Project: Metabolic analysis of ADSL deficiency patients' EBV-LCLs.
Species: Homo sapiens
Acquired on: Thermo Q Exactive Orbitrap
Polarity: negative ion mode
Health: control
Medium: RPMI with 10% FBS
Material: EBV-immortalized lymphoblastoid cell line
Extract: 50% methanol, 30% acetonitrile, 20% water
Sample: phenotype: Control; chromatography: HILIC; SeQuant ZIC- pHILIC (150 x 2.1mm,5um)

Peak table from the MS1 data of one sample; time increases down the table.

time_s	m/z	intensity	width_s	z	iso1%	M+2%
252	190.016	6.3e4	8	-	-	-
253	140.986	3.6e5	26	-	-	-
253	297.071	2.7e5	15	-	-	-
253	224.023	1.2e5	15	-	-	-
254	129.056	4.5e5	125	-	-	-
254	176.056	2.8e5	30	-	-	-
254	130.093	1.5e5	10	-	-	-
254	379.978	1.4e5	24	-	-	-
254	116.935	8.6e4	143	-	-	-
256	98.025	6.6e5	104	1	7	-
256	255.982	3.0e5	39	-	-	-
256	147.043	8.0e4	26	-	-	-
256	308.099	7.2e4	13	-	-	-
256	361.946	6.6e4	19	-	-	-
257	295.974	1.5e5	21	-	-	-
257	281.112	1.4e5	8	-	-	-
257	269.103	7.6e4	16	-	-	-
257	317.079	7.4e4	13	-	-	-
257	130.073	6.9e4	18	-	-	-
257	84.046	6.3e4	24	-	-	-
258	130.082	1.4e5	14	-	-	-
258	130.083	9.1e4	11	-	-	-
259	116.035	7.1e5	15	-	-	-
259	144.030	6.6e5	18	1	6	15
259	105.936	4.9e5	107	-	-	-
259	125.900	3.0e5	6	-	-	-
259	130.092	1.5e5	28	-	-	-
259	208.029	8.7e4	15	-	-	-
259	130.103	7.1e4	16	-	-	-
259	201.113	6.6e4	19	-	-	-
261	98.025	6.7e5	15	-	-	-
261	187.072	4.7e5	31	1	11	-
261	74.025	2.9e5	36	-	-	-
261	134.865	1.9e5	48	-	-	-
261	104.035	1.8e5	29	-	-	-
261	177.034	1.5e5	49	-	-	-
261	182.810	7.8e4	39	-	-	-
261	173.057	7.8e4	28	-	-	-
261	241.108	7.0e4	28	-	-	-
262	178.815	6.6e5	57	-	-	-
262	176.817	5.2e5	48	-	-	-
262	132.868	2.9e5	45	-	-	-
262	136.863	9.5e4	30	-	-	-
262	96.960	6.1e4	25	-	-	-
263	126.020	3.6e5	30	-	-	-
263	125.900	2.2e5	5	-	-	-
263	229.072	9.5e4	49	-	-	-
264	189.040	6.7e5	29	-	-	-
264	76.970	2.8e5	57	-	-	-
264	165.077	2.4e5	15	-	-	-
264	160.062	2.3e5	19	-	-	-
264	168.028	1.8e5	36	-	-	-
264	114.936	1.4e5	15	-	-	-
266	116.035	7.6e5	15	-	-	-
266	132.929	9.4e4	124	-	-	-
266	273.992	8.4e4	14	-	-	-
267	102.056	5.9e5	13	-	-	-
267	180.813	3.2e5	52	-	-	-
267	125.900	2.9e5	12	-	-	-
267	320.011	2.8e5	28	-	-	-
267	283.069	8.9e4	17	-	-	-
267	226.761	8.9e4	23	-	-	-
268	116.929	4.8e5	11	-	-	-
268	124.991	4.1e5	26	-	-	-
268	176.002	2.7e5	26	-	-	-
268	148.050	1.6e5	30	-	-	-
268	146.051	1.0e5	21	-	-	-
268	146.040	8.9e4	11	-	-	-
268	177.040	6.8e4	25	-	-	-
271	78.919	2.1e5	41	-	-	-
271	119.035	1.8e5	41	-	-	-
271	192.034	7.7e4	31	-	-	-
271	208.020	6.4e4	21	-	-	-
271	94.984	6.2e4	35	-	-	-
272	102.020	5.5e5	10	-	-	-
272	73.030	4.8e5	14	-	-	-
272	85.030	4.6e5	147	-	-	-
273	231.024	2.1e5	26	-	-	-
273	114.936	1.4e5	103	-	-	-
273	189.077	6.3e4	62	-	-	-
274	102.056	6.7e5	15	-	-	-
274	98.025	5.8e5	5	-	-	-
274	237.092	5.1e5	5	-	-	-
274	167.035	9.9e4	33	-	-	-
274	283.155	7.1e4	81	-	-	-
276	115.040	4.4e5	10	-	-	-
276	130.082	1.2e5	7	-	-	-
276	158.082	1.1e5	124	-	-	-
276	199.061	1.0e5	136	-	-	-
277	149.045	1.1e5	28	-	-	-
277	143.916	7.3e4	55	-	-	-
277	191.056	7.3e4	35	-	-	-
278	116.072	2.8e5	23	-	-	-
278	178.072	2.7e5	18	-	-	-
278	214.071	1.0e5	48	-	-	-
279	95.980	4.3e5	169	-	-	-
279	304.053	4.1e5	19	-	-	-
279	283.164	1.4e5	16	-	-	-
281	262.145	9.6e4	52	-	-	-
281	131.084	9.1e4	18	-	-	-
281	351.056	8.9e4	16	-	-	-
282	185.022	2.0e5	29	-	-	-
282	170.079	1.2e5	25	-	-	-
282	386.183	6.7e4	23	-	-	-
282	444.200	6.6e4	87	-	-	-
283	102.020	6.2e5	11	-	-	-
283	115.040	4.1e5	6	-	-	-
283	76.970	3.1e5	12	-	-	-
283	125.900	2.4e5	19	-	-	-
284	84.009	7.5e5	15	-	-	-
284	135.032	1.7e5	15	-	-	-
284	289.056	1.4e5	18	-	-	-
286	330.070	1.4e5	16	-	-	-
286	329.048	8.8e4	19	-	-	-
287	203.067	4.9e5	28	1	8	9
287	173.045	1.2e5	135	-	-	-
287	130.073	8.4e4	9	-	-	-
287	130.103	8.1e4	10	-	-	-
287	256.094	6.5e4	23	-	-	-
290	301.121	9.1e4	20	-	-	-
290	94.977	6.3e4	37	-	-	-
291	219.210	7.0e4	20	-	-	-
292	102.056	6.4e5	10	1	7	-
292	322.009	3.1e5	19	1	17	-
292	277.145	6.5e4	84	-	-	-
293	272.019	6.6e4	28	-	-	-
295	80.917	2.5e5	59	-	-	-
295	219.186	1.2e5	10	-	-	-
295	233.022	6.4e4	17	-	-	-
296	137.036	5.7e5	30	-	-	-
296	188.036	1.7e5	19	-	-	-
296	169.066	8.6e4	161	-	-	-
296	118.051	7.0e4	96	-	-	-
297	121.051	5.9e5	17	-	-	-
297	80.012	3.8e5	73	-	-	-
297	93.046	9.2e4	27	-	-	-
297	319.077	8.9e4	14	-	-	-
298	232.026	1.0e5	17	-	-	-
298	155.046	6.2e4	59	-	-	-
298	219.143	6.1e4	22	-	-	-
300	80.917	2.8e5	23	-	-	-
300	113.036	1.2e5	34	-	-	-
300	83.036	7.8e4	121	-	-	-
300	149.061	6.9e4	126	-	-	-
301	157.025	1.7e5	29	-	-	-
301	149.047	1.3e5	6	-	-	-
302	115.040	4.5e5	27	-	-	-
302	219.164	1.3e5	105	-	-	-
304	102.056	6.0e5	8	-	-	-
304	125.900	1.8e5	27	-	-	-
305	76.970	3.4e5	24	-	-	-
306	188.939	2.2e5	117	-	-	-
307	250.037	1.2e5	119	-	-	-
309	128.072	1.1e5	67	-	-	-
310	219.186	1.2e5	34	-	-	-
310	312.012	1.2e5	92	-	-	-
314	154.947	3.8e5	105	-	-	-
315	73.030	5.0e5	9	-	-	-
315	117.929	9.2e4	93	-	-	-
315	216.099	7.4e4	20	-	-	-
316	76.970	3.2e5	10	-	-	-
316	214.022	1.1e5	20	-	-	-
317	116.929	5.8e5	93	-	-	-
317	125.900	2.1e5	33	-	-	-
317	195.906	1.3e5	101	-	-	-
317	208.935	6.4e4	38	-	-	-
319	294.904	2.1e5	81	-	-	-
319	225.065	1.3e5	18	-	-	-
319	199.007	1.0e5	117	-	-	-
319	312.915	9.2e4	83	-	-	-
319	377.983	8.5e4	90	-	-	-
319	152.023	6.3e4	21	-	-	-
320	171.066	3.7e5	60	1	9	-
320	140.978	1.2e5	110	-	-	-
320	259.130	8.6e4	30	-	-	-
321	180.034	2.5e5	27	-	-	-
321	283.078	1.6e5	66	-	-	-
321	219.185	1.2e5	24	-	-	-
321	268.925	7.9e4	82	-	-	-
321	152.996	6.9e4	27	-	-	-
322	78.919	2.7e5	46	-	-	-
322	272.884	1.3e5	91	-	-	-
324	232.925	4.1e5	90	-	-	-
324	173.957	2.9e5	106	-	-	-
324	235.954	2.2e5	91	-	-	-
324	173.057	6.1e4	38	-	-	-
324	244.906	6.0e4	81	-	-	-
325	194.906	7.3e5	116	-	-	-
325	73.030	4.7e5	25	-	-	-
325	313.931	8.6e4	68	-	-	-
326	80.917	2.6e5	8	-	-	-
326	134.973	7.2e4	91	-	-	-
328	184.968	3.0e5	124	-	-	-
328	233.924	7.5e4	65	-	-	-
329	95.980	4.8e5	86	-	-	-
329	144.975	4.4e5	160	-	-	-
329	76.970	3.1e5	8	-	-	-
329	174.955	2.1e5	95	-	-	-
329	90.971	1.9e5	232	-	-	-
329	125.900	1.8e5	28	-	-	-
330	206.950	1.4e5	112	-	-	-
330	156.943	5.9e4	117	-	-	-
331	102.056	7.0e5	33	-	-	-
331	242.078	3.1e5	19	1	11	-
331	334.897	2.0e5	75	-	-	-
331	219.144	7.6e4	10	-	-	-
333	219.167	1.1e5	19	-	-	-
333	272.922	7.5e4	23	-	-	-
334	228.932	4.8e5	115	-	-	-
334	219.209	8.6e4	18	-	-	-
334	99.020	6.7e4	62	-	-	-
335	164.035	1.7e5	124	-	-	-
335	290.030	8.0e4	87	-	-	-
336	78.919	3.9e5	9	-	-	-
336	206.047	1.9e5	131	-	-	-
336	135.971	6.4e4	137	-	-	-
338	162.960	5.4e5	115	-	-	-
339	80.917	6.5e5	9	-	-	-
339	105.019	4.0e5	23	-	-	-
340	102.056	6.3e5	8	-	-	-
340	400.868	1.2e5	63	-	-	-
341	224.763	4.0e5	30	-	-	-
341	146.082	2.3e5	21	-	-	-
341	226.761	9.4e4	29	-	-	-
343	84.009	6.7e5	9	-	-	-
343	243.062	5.8e5	19	1	11	-
343	222.765	4.9e5	30	-	-	-
343	220.767	2.3e5	29	-	-	-
343	302.007	1.9e5	25	-	-	-
343	194.940	6.0e4	67	-	-	-
345	300.009	2.2e5	25	-	-	-
345	332.860	1.1e5	28	-	-	-
345	128.010	6.7e4	18	-	-	-
345	171.078	6.0e4	58	-	-	-
346	219.186	1.2e5	19	-	-	-
346	330.862	1.2e5	28	-	-	-
346	204.913	7.7e4	75	-	-	-
348	258.982	6.3e4	21	-	-	-
348	255.882	6.0e4	23	-	-	-
349	252.884	4.9e5	26	-	-	-
349	73.030	4.9e5	30	-	-	-
349	254.882	4.7e5	28	-	-	-
349	167.058	2.1e5	296	-	-	-
349	132.030	1.6e5	28	-	-	-
349	160.849	6.6e4	29	-	-	-
349	260.980	6.3e4	35	-	-	-
350	84.009	7.4e5	24	-	-	-
350	167.852	5.8e5	26	-	-	-
350	140.919	5.4e5	25	1	7	102
350	249.782	9.3e4	16	-	-	-
352	171.848	2.8e5	28	-	-	-
352	150.042	2.7e5	16	-	-	-
352	258.783	9.0e4	16	-	-	-
352	163.897	8.3e4	20	-	-	-
353	102.056	6.1e5	11	-	-	-
353	268.740	8.6e4	52	-	-	-
353	266.741	7.7e4	54	-	-	-
354	191.104	1.0e5	16	-	-	-
354	165.894	7.2e4	21	-	-	-
354	313.005	6.7e4	15	-	-	-
355	187.098	1.6e5	59	-	-	-
355	219.186	1.0e5	13	-	-	-
357	260.129	9.7e4	82	-	-	-
357	263.183	8.5e4	18	-	-	-
357	315.002	6.9e4	13	-	-	-
358	271.119	6.1e4	30	-	-	-
359	233.078	8.6e4	15	-	-	-
360	102.056	6.6e5	9	-	-	-
360	149.046	3.8e5	33	-	-	-
360	296.074	6.2e4	13	-	-	-
362	146.966	2.7e5	58	-	-	-
362	271.234	1.6e5	18	-	-	-
362	124.117	1.5e5	13	-	-	-
362	381.204	1.1e5	16	-	-	-
362	307.167	9.3e4	26	-	-	-
362	108.022	7.1e4	74	-	-	-
363	123.116	4.9e5	24	-	-	-
363	76.970	3.6e5	35	-	-	-
363	298.087	2.9e5	21	-	-	-
363	238.109	2.5e5	74	-	-	-
363	124.126	1.5e5	23	-	-	-
363	208.104	1.0e5	19	-	-	-
363	124.136	9.1e4	10	-	-	-
363	290.037	7.4e4	20	-	-	-
363	124.107	6.4e4	11	-	-	-
364	115.040	4.3e5	56	-	-	-
364	164.114	1.2e5	24	-	-	-
364	336.051	8.6e4	15	-	-	-
365	116.074	6.7e4	23	-	-	-
367	132.868	5.3e5	5	-	-	-
367	220.008	2.8e5	20	-	-	-
368	125.900	4.9e5	19	-	-	-
368	223.798	1.4e5	14	-	-	-
368	216.830	8.5e4	16	-	-	-
369	98.967	3.6e5	6	-	-	-
369	127.897	2.3e5	16	-	-	-
369	221.801	1.1e5	13	-	-	-
369	124.109	1.0e5	6	-	-	-
369	125.119	9.8e4	23	-	-	-
369	124.136	9.1e4	14	-	-	-
369	225.796	9.1e4	11	-	-	-
369	185.046	8.5e4	136	-	-	-
370	212.024	6.6e4	21	-	-	-
372	102.056	6.5e5	8	-	-	-
373	114.936	1.0e5	15	-	-	-
374	219.186	1.2e5	11	-	-	-
374	214.783	6.2e4	15	-	-	-
374	135.014	6.0e4	14	-	-	-
375	151.061	3.9e5	19	-	-	-
377	76.970	2.8e5	30	-	-	-
377	180.926	2.1e5	10	-	-	-
377	92.928	1.5e5	5	-	-	-
377	246.898	6.9e4	13	-	-	-
378	94.925	1.6e5	5	-	-	-
378	224.013	9.0e4	16	-	-	-
378	158.944	7.3e4	14	-	-	-
381	102.056	6.4e5	51	-	-	-
381	172.015	1.3e5	13	-	-	-
381	176.843	6.4e4	29	-	-	-
382	92.928	5.3e5	5	-	-	-
382	219.186	1.0e5	5	-	-	-
382	198.892	9.8e4	10	-	-	-
382	172.842	7.5e4	20	-	-	-
382	200.889	6.9e4	9	-	-	-
383	219.164	1.1e5	24	-	-	-
383	192.988	9.3e4	24	-	-	-
383	386.973	6.1e4	10	-	-	-
383	99.082	6.1e4	16	-	-	-
384	197.808	2.2e5	6	-	-	-
384	195.811	1.7e5	7	-	-	-
384	135.024	1.2e5	41	-	-	-
384	199.805	1.1e5	7	-	-	-
386	135.895	5.0e5	14	1	5	-
386	247.923	1.8e5	17	-	-	-
386	295.084	1.1e5	6	-	-	-
387	249.920	2.3e5	19	-	-	-
387	219.186	1.2e5	9	-	-	-
387	239.093	6.4e4	11	-	-	-
388	96.966	8.5e4	17	-	-	-
388	111.009	6.2e4	9	-	-	-
389	308.996	2.4e5	33	-	-	-
389	174.839	9.4e4	16	-	-	-
390	135.895	5.3e5	38	1	4	34
390	417.181	3.5e5	34	1	30	-
390	114.052	1.5e5	15	-	-	-
390	114.043	1.2e5	15	-	-	-
390	251.918	1.1e5	17	-	-	-
390	154.037	7.9e4	59	-	-	-
390	204.088	7.4e4	6	-	-	-
392	256.060	5.4e5	32	-	-	-
392	173.829	4.6e5	30	-	-	-
392	240.065	2.4e5	35	-	-	-
392	114.059	1.7e5	20	-	-	-
392	115.053	1.2e5	11	-	-	-
392	363.972	9.3e4	38	-	-	-
392	242.062	8.8e4	31	-	-	-
392	153.869	8.2e4	29	-	-	-
392	311.114	7.7e4	29	-	-	-
392	120.949	7.7e4	16	-	-	-
392	284.091	6.6e4	16	-	-	-
393	130.957	6.3e5	11	-	-	-
393	270.798	3.3e5	38	-	-	-
393	238.049	1.1e5	28	-	-	-
394	135.035	2.3e5	30	-	-	-
394	419.177	1.3e5	29	-	-	-
394	212.840	1.2e5	36	-	-	-
394	259.059	1.1e5	25	-	-	-
394	155.866	8.4e4	16	-	-	-
394	270.075	6.7e4	28	-	-	-
395	137.034	2.7e5	26	-	-	-
395	192.088	2.7e5	29	-	-	-
395	132.900	2.7e5	36	-	-	-
395	261.055	1.2e5	26	-	-	-
395	254.882	1.2e5	21	-	-	-
395	419.934	7.8e4	13	-	-	-
395	118.051	6.3e4	11	-	-	-
397	75.009	2.6e5	10	-	-	-
397	98.974	1.7e5	19	-	-	-
397	258.056	1.6e5	33	-	-	-
397	114.052	1.6e5	13	-	-	-
397	242.104	1.2e5	38	-	-	-
397	279.053	1.2e5	14	-	-	-
397	324.763	9.4e4	34	-	-	-
397	386.183	8.7e4	15	-	-	-
397	115.053	7.5e4	5	-	-	-
397	446.671	7.5e4	12	-	-	-
397	114.062	6.8e4	15	-	-	-
397	132.921	6.4e4	15	-	-	-
397	217.072	6.2e4	17	-	-	-
397	189.096	6.0e4	6	-	-	-
398	103.999	6.0e5	179	-	-	-
398	208.845	1.8e5	38	-	-	-
398	386.716	1.3e5	31	-	-	-
398	99.970	1.2e5	29	-	-	-
398	281.091	1.0e5	30	-	-	-
398	421.931	9.5e4	36	-	-	-
398	334.992	7.9e4	16	-	-	-
398	219.164	7.4e4	8	-	-	-
398	210.939	7.4e4	11	-	-	-
398	216.088	6.8e4	20	-	-	-
